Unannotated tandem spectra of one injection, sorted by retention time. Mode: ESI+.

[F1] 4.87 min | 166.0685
164.0715 6
152.0815 5
149.0482 4
138.0661 6
138.0272 9
137.0229 100
136.0380 9
135.0424 3
127.0378 3
123.0670 43
122.0593 27
120.0803 3
116.0493 3
112.0860 25
109.0648 3
109.0279 10
108.0446 3
107.0117 10
106.0638 3
105.0673 3
96.0622 5
95.0595 84

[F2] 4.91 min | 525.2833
525.2896 88
486.3233 63
451.2711 16
409.2931 100
383.6753 13
367.2675 32
247.1076 15
229.0939 15
212.1772 16
205.1013 15
201.1136 18
201.1069 13
199.1805 14
188.0729 22
175.1196 21
166.0543 12
142.0853 13
129.1015 20
128.1074 15
126.1019 27
110.0698 17
99.0899 89

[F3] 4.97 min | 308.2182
253.1658 6
245.2161 6
244.2130 28
227.1819 7
220.0871 6
174.0570 13
156.1024 10
144.0806 16
143.0891 6
142.0859 61
136.9744 6
128.1064 26
126.0905 9
119.0719 8
118.0678 70
115.0930 7
115.0200 16
114.0905 100
110.0700 11
109.1007 8
100.1114 22
95.0845 11

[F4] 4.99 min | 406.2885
406.2917 34
398.8038 5
395.8633 8
358.3015 22
357.2966 100
342.2718 9
341.7725 19
327.2466 14
326.2438 50
300.2156 8
292.2362 8
285.6914 9
244.2130 30
213.1596 34
185.1647 31
143.0910 5
142.0858 43
141.1114 5
134.0260 6
130.0859 5
129.1016 9
114.0903 31

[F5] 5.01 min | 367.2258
367.2298 61
361.2612 11
360.9283 15
357.2967 7
356.2233 7
347.1977 5
345.1984 5
341.7714 5
338.1251 8
326.2427 5
279.0835 8
244.2134 5
213.1597 9
200.1465 6
199.1437 37
191.1033 6
185.1645 26
172.1525 11
171.1490 100
142.0861 7
129.1019 7
104.0522 6

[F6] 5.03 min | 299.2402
299.2447 2
245.2161 3
244.2130 15
227.1776 8
220.0875 2
199.1801 3
192.0919 2
156.1016 10
142.0856 12
141.1130 2
129.1075 2
128.1064 21
126.0904 3
120.0797 4
115.0942 2
114.0905 18
110.0704 2
109.1005 2
104.0516 3
101.1144 6
100.1109 100
95.0843 4

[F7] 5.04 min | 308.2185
308.2229 5
258.2281 6
255.1712 4
245.2159 6
244.2129 35
231.1529 7
227.1826 8
199.1802 5
185.1648 8
175.1185 11
143.0886 6
142.0857 67
141.1132 6
128.1061 8
120.0641 4
119.0705 7
118.0677 98
115.0941 7
114.0904 100
110.0704 6
100.1108 6
95.0839 6

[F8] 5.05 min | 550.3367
550.3408 100
500.8087 2
455.2956 1
451.2715 2
443.2612 1
411.1230 4
404.1677 1
367.2295 2
357.2965 3
344.2177 4
341.7702 3
326.2458 6
323.1127 1
279.0830 2
275.1043 2
213.1585 2
213.1221 1
199.1451 4
196.1317 2
171.1477 5
131.0810 4
120.0798 2

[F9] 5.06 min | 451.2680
449.3078 7
357.2982 19
326.2437 20
315.1569 11
308.2207 15
307.7256 9
300.1915 26
299.2413 8
265.1364 9
264.1447 18
263.1425 87
227.1760 9
213.1590 17
211.1428 7
187.1076 64
185.1637 27
160.1185 8
159.1127 100
150.0566 14
142.0850 21
137.0588 7
114.0911 14

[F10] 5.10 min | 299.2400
299.2441 4
259.2317 3
258.2286 21
245.2158 3
244.2130 23
241.1952 4
227.1789 7
213.1596 4
199.1805 6
185.1647 3
177.0659 2
157.1054 2
156.1015 25
142.0859 18
141.1127 5
131.1282 4
129.1096 4
128.1063 45
120.0800 3
114.0906 24
101.1141 6
100.1109 100

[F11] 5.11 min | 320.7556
285.6920 17
285.1709 23
277.2111 13
276.7096 36
227.1752 10
226.1228 15
220.1676 100
213.1595 63
203.1940 9
202.1911 75
197.1365 7
196.1332 56
185.1647 50
164.1272 9
160.0757 10
150.1291 56
143.0885 26
142.0856 78
131.1173 8
128.1061 22
114.0905 85
112.0861 16

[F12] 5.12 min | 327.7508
327.7542 14
326.2433 7
299.2159 8
298.2125 46
255.1710 6
245.2161 5
244.2133 37
227.1854 8
213.1597 5
196.1329 8
186.1315 8
185.1284 76
157.1336 21
143.0893 8
142.0857 100
141.1131 11
132.0646 8
120.0798 6
115.0934 7
114.0904 100
112.0865 4
95.0846 3

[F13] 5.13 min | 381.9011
381.9053 72
377.2603 13
376.9297 16
375.2635 26
374.9312 24
360.2021 26
357.2969 11
353.9328 12
326.2429 24
303.0975 16
227.1761 14
213.1600 40
199.1804 21
199.1443 36
191.1029 10
185.1650 86
172.1525 10
171.1489 100
160.0760 13
142.0863 25
129.1018 42
95.0844 13

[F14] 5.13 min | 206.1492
158.0967 9
155.0609 8
150.0898 9
143.0843 22
133.0641 51
132.0803 22
131.0846 14
130.0651 14
129.0689 27
128.0609 22
121.0646 21
120.0804 62
118.0645 12
117.0684 22
117.0572 23
115.0983 30
115.0538 41
105.0689 67
105.0330 7
104.0569 9
103.0533 100
100.0743 12

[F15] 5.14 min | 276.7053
263.1064 3
235.1117 12
231.0817 3
221.0931 2
220.0883 100
205.1008 19
204.0928 5
203.0852 13
202.0771 3
192.0930 31
191.0859 6
190.0772 3
144.0802 2
142.0395 3
129.1016 8
120.0798 7
114.0903 2
110.0706 3
109.1008 2
104.0520 3
100.1104 3
95.0840 5

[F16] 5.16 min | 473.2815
473.2790 17
470.3818 48
381.2695 23
380.9341 44
376.2654 20
358.2995 23
357.2979 81
335.2643 42
334.7633 100
326.2437 88
320.7612 23
312.2277 47
244.2130 17
213.1602 30
185.1648 32
172.0971 23
171.1498 38
158.0811 96
142.0854 58
132.1007 23
129.1015 23
114.0907 32

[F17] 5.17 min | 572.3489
572.3550 21
568.8406 3
568.3442 4
557.8397 3
557.3470 4
541.4208 3
540.9186 5
473.7879 3
473.2853 6
435.7741 4
435.2708 4
386.9114 6
382.9326 3
342.2029 5
326.2457 4
300.1151 14
299.1104 100
243.1321 3
213.1595 5
213.0725 4
206.1525 3
172.0963 3

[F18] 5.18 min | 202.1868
188.1423 12
158.0972 12
150.0921 14
143.0849 20
142.0769 9
133.0642 62
132.0798 31
130.0646 15
129.0689 26
128.0614 23
121.0636 10
120.0797 62
118.0636 12
117.0562 33
115.0981 44
115.0534 34
105.0691 100
105.0437 7
104.0557 8
103.0532 75
100.0749 15
96.0789 8

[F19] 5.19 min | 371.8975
371.9018 69
363.2317 5
357.2971 8
345.6970 3
345.1957 10
326.2431 5
312.2281 4
305.8558 3
253.1656 4
213.1597 11
200.1472 4
199.1800 9
199.1441 38
191.1023 5
185.1646 22
173.0926 3
172.1522 9
171.1492 100
159.0918 3
142.0858 6
115.0858 3
112.0862 4

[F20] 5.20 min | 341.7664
341.7708 9
340.2607 3
327.2469 5
326.2436 28
255.1702 7
254.1976 2
245.2156 4
244.2130 34
241.1548 1
227.1847 8
214.1628 4
213.1596 33
196.1330 4
186.1682 2
185.1647 23
143.0891 7
142.0856 96
141.1128 9
131.1286 3
115.0936 7
114.0903 100
100.0744 3

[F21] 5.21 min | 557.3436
557.3485 100
548.8390 1
548.3424 1
535.3351 1
507.8145 1
462.3015 1
458.7834 1
458.2784 1
449.7680 1
372.2367 1
371.9013 1
312.2280 1
199.1443 3
171.1495 4

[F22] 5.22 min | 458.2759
458.2818 1
357.2968 1
342.2721 2
341.7708 4
326.2437 1
314.2076 26
269.1855 2
263.1425 100
217.1348 1
213.1600 3
201.1234 70
185.1650 3
173.1284 68
150.0577 10
129.1019 1
128.1065 2
101.0703 3

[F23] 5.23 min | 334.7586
326.2444 8
312.2275 18
255.1701 8
245.2179 6
244.2133 44
227.1840 13
213.1597 14
199.1438 23
185.1643 10
185.1285 9
171.1490 34
166.0493 8
157.1332 4
143.0880 8
142.0858 100
141.1127 10
128.1064 7
120.0801 5
115.0936 6
114.0904 99
112.0863 5
100.1112 10

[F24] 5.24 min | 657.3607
657.3656 85
557.8527 2
557.3487 3
453.3430 9
357.2951 4
342.2736 5
341.7699 12
341.2606 3
340.2595 11
329.2261 20
328.2231 100
326.2436 8
299.2451 2
232.1706 2
231.1700 13
213.1597 2
212.1478 5
211.1440 39
185.1646 3
184.1528 3
183.1494 36
100.1107 6

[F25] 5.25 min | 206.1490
203.0817 20
202.0767 45
190.0787 49
177.1001 30
155.0597 28
149.1080 22
143.0854 22
133.0634 32
132.0423 25
131.0838 37
130.0645 34
129.0656 22
128.0602 35
127.0533 43
121.0646 23
120.0794 100
117.0584 29
115.0524 26
114.0913 21
105.0681 98
103.0529 89
95.0855 27

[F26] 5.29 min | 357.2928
357.2977 16
245.1328 6
244.2132 32
235.1101 6
227.1852 11
220.0883 8
213.1592 6
185.1645 11
174.0590 10
169.1339 8
146.0619 6
143.0881 6
142.0858 53
141.1133 10
133.0849 6
129.1018 12
120.0794 12
118.0679 54
115.0942 7
114.0906 100
100.0747 6
95.0846 5

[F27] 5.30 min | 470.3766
470.3810 54
458.7809 23
458.2807 31
375.9389 13
358.2983 17
357.2971 56
342.2731 30
341.7697 61
340.2606 19
327.2474 11
326.2437 42
244.2132 28
227.1770 13
216.0858 11
213.1613 29
185.1647 35
142.0858 100
141.1117 11
129.1014 21
115.0933 10
114.0907 90
100.1104 13

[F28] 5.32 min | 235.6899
233.1287 14
203.0835 2
194.0461 4
193.0645 4
192.0648 20
174.0914 2
164.0697 3
157.0652 3
151.1222 3
138.0260 8
137.0228 100
133.0635 4
129.0689 12
126.0917 3
121.1003 3
120.0800 3
110.0704 7
109.1003 4
109.0277 4
107.0852 2
101.0693 14
95.0844 9

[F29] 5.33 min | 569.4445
569.4518 51
566.3593 21
565.8626 72
565.4041 19
565.3604 100
564.8626 25
562.9092 20
539.9055 25
531.3968 20
328.2227 43
326.2758 18
326.2462 39
255.1709 20
216.0881 28
213.1610 74
212.1398 23
185.1650 59
144.0793 22
142.0849 77
129.1041 62
114.0905 79
100.1112 33

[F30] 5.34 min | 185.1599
155.0607 24
144.0814 31
141.0713 27
133.0840 22
131.0491 100
129.0646 24
128.9382 43
128.0610 98
126.0534 41
125.0229 23
124.9659 25
121.0765 22
118.0671 30
117.0608 24
115.0540 89
114.0536 20
108.0427 65
103.0519 76
100.9310 33
97.9691 56
97.0758 29
95.0661 31

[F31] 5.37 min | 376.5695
370.2409 4
352.7057 3
352.2036 10
342.2717 3
341.7712 9
253.1667 4
213.1597 11
200.1474 4
199.1811 10
199.1440 38
191.1025 6
185.1649 23
173.1066 4
172.1522 11
171.1493 100
144.0798 12
129.1020 6
112.0859 5

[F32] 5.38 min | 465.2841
465.2888 100
408.7451 14
385.2923 9
382.2755 6
381.9421 16
376.9082 26
376.2711 6
375.9383 20
357.2970 12
348.7783 7
342.2724 28
341.7707 64
326.2434 13
263.1431 11
213.1604 7
201.1237 10
199.1435 11
185.1651 10
173.1286 9
171.1493 32
142.0852 9
129.1019 10

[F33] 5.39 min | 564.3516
564.3561 100
555.3502 1
542.8440 1
542.3420 1
514.8223 1
469.3080 1
465.2870 1
456.7750 1
376.9076 1
312.2277 1
199.1438 3
171.1490 3

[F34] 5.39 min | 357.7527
357.7570 19
326.2442 6
255.1699 5
245.1317 17
244.2131 26
227.1848 5
218.1403 4
217.1368 38
213.1600 9
196.1330 4
177.1119 4
143.0894 6
142.0858 65
141.1130 7
133.0852 9
124.0798 4
120.0635 5
119.0708 5
118.0677 100
115.0932 5
114.0905 56
102.0667 4

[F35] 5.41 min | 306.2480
306.2521 6
268.2134 2
259.2314 9
258.2289 60
242.1960 2
241.1966 9
227.1741 5
199.1804 12
157.1049 5
156.1013 42
144.0811 3
142.0856 5
141.1127 7
131.1286 4
129.1084 6
128.1063 72
120.0798 3
117.0694 2
116.0700 3
114.0907 7
101.1143 6
100.1110 100

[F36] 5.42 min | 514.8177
514.8204 74
465.7907 74
465.2862 100
408.7473 21
377.2437 28
376.9067 76
375.9393 22
370.9303 29
370.2893 21
369.9532 37
349.2779 24
348.7797 60
340.2589 29
326.2457 52
213.1620 23
205.0867 37
199.1446 37
171.1493 48
149.0222 28
142.0861 34
133.0851 25
100.1117 26

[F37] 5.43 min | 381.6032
379.7709 17
378.2825 21
377.7822 15
375.9356 20
357.2979 42
354.2728 22
342.2730 32
341.7711 77
340.2598 29
327.2461 25
326.2436 97
227.1756 31
213.1599 58
199.1446 17
185.1643 47
171.1499 32
156.1004 23
142.0857 100
133.0864 18
129.1021 25
114.0909 34
100.1113 38

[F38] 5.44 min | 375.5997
370.2652 3
369.9345 5
352.7054 4
352.2048 11
334.7745 4
290.7262 3
253.1665 4
213.1602 8
200.1476 5
199.1805 9
199.1444 38
191.1023 5
185.1651 19
173.1066 4
172.1527 10
171.1494 100
144.0805 8
142.0864 4
129.1015 8
112.0861 4
104.0518 5

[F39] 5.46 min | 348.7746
348.7783 21
341.2627 6
340.2595 34
326.2437 16
269.1861 4
255.1702 7
254.1974 3
245.2160 6
244.2131 50
227.1774 22
213.1597 28
199.1804 15
185.1648 22
156.1015 30
143.0889 7
142.0857 100
141.1128 12
131.1284 4
128.1063 36
115.0939 6
114.0904 95
100.1109 55

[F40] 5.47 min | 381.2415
381.2460 77
377.2710 13
376.2697 8
375.9365 22
360.2745 16
354.2716 18
352.2039 10
326.2427 8
227.1753 9
213.1597 34
199.1807 21
199.1251 7
186.1685 10
185.1646 100
177.1123 23
155.0986 19
146.0933 9
144.0802 9
133.0854 50
129.1015 16
124.0801 18
102.0664 20

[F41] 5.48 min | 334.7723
326.2438 5
291.2268 6
290.7255 15
241.1913 5
234.1836 28
227.1757 19
224.1647 3
216.2073 6
213.1596 4
210.1486 16
202.1914 23
199.1804 11
196.1332 4
185.1648 4
164.1453 6
157.1370 7
156.1013 11
142.0859 17
128.1064 15
114.0908 17
101.1142 7
100.1110 100

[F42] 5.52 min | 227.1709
202.0757 5
192.0953 4
181.0975 7
165.1034 5
163.1461 4
155.0598 4
149.0790 13
148.0751 37
129.1029 18
126.0903 5
123.0556 4
122.0946 17
121.0999 5
121.0831 7
120.0798 100
118.0633 6
114.0524 4
109.1000 7
105.0561 10
103.0551 10
97.0990 9
95.0845 18

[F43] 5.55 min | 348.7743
348.7787 21
341.2626 5
340.2594 27
326.2438 21
269.1859 5
258.2288 17
255.1705 6
245.2159 4
244.2130 32
227.1769 18
213.1596 32
199.1804 9
185.1649 29
156.1014 27
143.0889 7
142.0857 100
141.1128 12
128.1063 31
115.0939 6
114.0904 94
101.1143 4
100.1109 60

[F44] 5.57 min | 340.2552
258.2301 4
244.2138 17
213.1595 7
199.1439 5
185.1654 7
171.1488 4
162.0928 4
156.1009 8
142.0859 45
141.1107 5
134.9543 4
129.1024 18
128.1059 17
120.0802 23
115.0930 6
114.0906 100
110.0698 4
109.1002 4
104.0523 8
101.1130 4
100.1113 46
95.0847 8

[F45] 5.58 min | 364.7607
364.7650 22
358.2160 8
357.2974 22
340.2602 8
294.8926 9
257.1972 13
245.1319 10
244.2132 22
231.1526 13
227.1786 6
217.1366 17
213.1599 8
156.1017 16
142.0859 54
141.1129 8
129.1018 57
128.1063 20
118.0677 100
114.0906 47
109.1004 7
100.1109 31
95.0845 10

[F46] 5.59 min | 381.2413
381.2458 100
369.9537 5
357.2972 4
352.2046 9
340.2601 5
326.2454 6
299.2150 4
298.2134 14
227.1758 6
213.1598 40
199.1805 12
199.1445 5
186.1682 11
185.1647 94
185.1284 8
171.1495 13
144.0801 9
142.0858 19
129.1015 7
114.0905 11
112.0858 4
100.1109 8

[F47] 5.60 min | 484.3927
484.3961 32
385.2932 21
371.3123 25
369.9535 26
357.2993 37
349.2809 22
348.7775 74
340.2600 31
326.2453 20
244.2117 28
213.1593 33
195.1239 27
185.1643 38
156.1011 27
143.0890 22
142.0858 100
133.0869 22
129.1018 98
128.1059 56
114.0907 62
104.0529 22
100.1112 63

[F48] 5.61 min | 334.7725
326.2426 3
291.2274 4
290.7258 10
234.1830 4
228.1787 3
227.1756 31
216.2070 20
213.1597 9
211.1514 2
210.1493 14
202.1913 3
199.1812 4
196.1327 2
185.1648 6
157.1372 11
156.1015 8
142.0858 12
129.1025 5
128.1064 10
114.0908 12
101.1139 7
100.1110 100

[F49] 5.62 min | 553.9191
553.9236 100
552.2922 15
551.2887 40
396.1949 7
385.7949 4
385.2935 10
378.2849 4
371.9384 6
365.9519 6
365.2798 7
364.9464 11
348.7783 4
283.1110 21
269.1865 5
267.0893 4
266.0846 18
257.1976 5
160.0428 8
150.0898 5
148.0758 7
133.0849 6
129.1018 17

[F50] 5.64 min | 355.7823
355.7866 19
354.2755 14
341.2629 5
340.2597 26
269.1861 8
245.2162 6
244.2131 44
228.1801 3
227.1770 25
213.1599 11
210.1489 4
199.1805 15
185.1649 15
157.1053 5
156.1015 59
142.0857 45
141.1130 9
129.1093 5
128.1064 75
114.0905 43
101.1143 6
100.1109 100

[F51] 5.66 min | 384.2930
384.2956 13
357.2975 23
348.7778 8
340.2597 14
299.2155 10
298.2127 57
292.2358 11
255.1708 14
244.2135 15
227.1766 17
213.1597 9
199.1803 35
185.1656 12
185.1285 45
171.1485 11
157.1339 19
144.0808 21
142.0859 100
129.1013 13
128.1061 8
114.0905 71
100.1108 24

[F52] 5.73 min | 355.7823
355.7864 21
354.2754 16
340.2597 20
326.2441 6
269.1859 4
258.2288 16
244.2132 25
241.1945 5
227.1764 23
213.1598 13
199.1805 20
185.1649 12
157.1051 4
156.1015 44
143.0890 5
142.0857 59
141.1128 10
128.1063 51
115.0939 4
114.0904 55
101.1142 6
100.1110 100

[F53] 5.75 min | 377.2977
370.9391 18
370.2719 52
333.7533 20
333.2514 57
327.2466 17
326.2437 89
300.8774 10
277.2114 31
276.7097 100
257.1972 19
226.2164 12
220.1675 88
213.1593 22
202.1914 43
196.1333 32
185.1644 15
150.1290 15
142.0855 41
129.1016 74
114.0902 23
104.0518 44
97.1001 8

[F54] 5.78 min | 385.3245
357.2982 6
340.2611 4
326.2435 5
298.2134 5
257.1968 4
255.1700 7
244.2130 9
227.1775 4
213.1591 4
196.1327 5
185.1278 4
157.1332 11
156.1023 5
143.0891 5
142.0857 58
141.1114 4
129.1018 22
128.1069 8
115.0922 7
114.0905 100
104.0520 6
100.1113 14

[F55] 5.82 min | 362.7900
362.7943 14
355.2776 4
354.2751 20
269.1860 7
245.2161 4
244.2131 35
241.1908 13
227.1782 12
224.1642 2
213.1959 3
200.1837 2
199.1803 20
157.1053 5
156.1015 60
142.0857 21
141.1129 7
131.1285 3
129.1091 6
128.1063 79
114.0905 21
101.1142 7
100.1109 100

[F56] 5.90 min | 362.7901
362.7942 18
355.2781 3
354.2752 15
340.2594 15
283.2017 4
259.2319 3
258.2287 25
244.2131 10
241.1952 6
227.1757 20
213.1597 5
199.1804 16
185.1647 7
157.1050 5
156.1014 60
142.0858 20
141.1129 8
129.1092 5
128.1063 69
114.0905 20
101.1143 6
100.1109 100

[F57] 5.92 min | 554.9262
554.9309 100
552.3067 1
551.3011 2
546.9240 1
546.4216 2
545.9257 2
513.3862 1
491.3845 1
490.8848 1
441.8340 1
385.7923 1
385.2939 4
370.9579 1
370.2901 3
364.2896 1
362.7931 1
326.2433 1
312.2896 2
257.1980 2
133.0853 1
130.1044 1
129.1016 7

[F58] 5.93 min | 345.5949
305.7440 2
305.2429 14
304.7413 32
255.2056 2
242.1947 2
241.1910 36
227.1758 7
225.1673 2
224.1647 13
217.2107 3
216.2071 28
210.1487 2
199.1806 5
178.1427 2
164.1458 6
156.1016 10
142.0851 3
129.1018 3
128.1063 7
114.0908 2
101.1142 8
100.1110 100

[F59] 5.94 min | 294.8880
290.2073 10
282.1946 7
276.8572 4
276.1915 8
275.2069 19
266.7048 6
266.2029 17
258.1961 4
257.1977 26
240.1701 5
147.1132 13
133.0999 5
130.1050 8
130.0854 11
129.1016 100
123.1158 9
109.1000 19
105.0677 5
104.0516 55
101.1059 10
97.0998 4
95.0844 24

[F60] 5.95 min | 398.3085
398.3125 13
358.2999 4
357.2972 21
340.2596 11
327.2469 12
326.2437 64
292.7378 3
292.2364 10
255.1702 17
244.2131 13
227.1770 6
214.1630 4
213.1596 37
196.1331 6
186.1678 3
185.1647 31
143.0890 8
142.0857 100
141.1129 5
115.0938 4
114.0904 63
100.0745 2

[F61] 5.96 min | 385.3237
340.2589 6
327.2474 10
326.2438 45
284.2199 4
283.7175 15
227.1755 28
220.1681 4
214.1627 4
213.1601 20
211.1515 4
210.1489 24
202.1909 14
196.1334 7
185.1648 19
156.1019 10
150.1292 22
142.0857 27
129.1019 12
128.1063 21
114.0903 42
101.1140 8
100.1110 100

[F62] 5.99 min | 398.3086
398.3127 18
358.3003 4
357.2973 22
340.2598 12
327.2469 15
326.2438 78
292.7380 5
292.2366 15
255.1703 18
244.2132 13
227.1767 7
214.1629 5
213.1597 42
196.1332 6
186.1680 3
185.1648 34
143.0890 8
142.0857 100
141.1130 5
115.0939 4
114.0904 60
100.1110 4

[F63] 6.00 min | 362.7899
362.7942 16
355.2785 3
354.2752 16
340.2596 12
283.2021 3
269.1859 3
259.2319 4
258.2288 29
241.1965 5
227.1755 17
213.1599 3
199.1805 16
185.1647 5
157.1052 4
156.1015 48
142.0858 25
141.1130 7
129.1068 4
128.1063 55
114.0906 24
101.1142 6
100.1109 100

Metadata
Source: Photorhabdus or Xenorhabdus
Mass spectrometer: impact
Preparation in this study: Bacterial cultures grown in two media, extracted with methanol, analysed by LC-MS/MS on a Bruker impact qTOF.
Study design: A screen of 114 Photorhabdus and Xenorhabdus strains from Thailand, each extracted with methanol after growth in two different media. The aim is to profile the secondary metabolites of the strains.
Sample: material: bacterial culture extract; method: Bruker impact qTOF LC-MS/MS; extract: methanol
Data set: PhotoXeno Thai screen
Keywords: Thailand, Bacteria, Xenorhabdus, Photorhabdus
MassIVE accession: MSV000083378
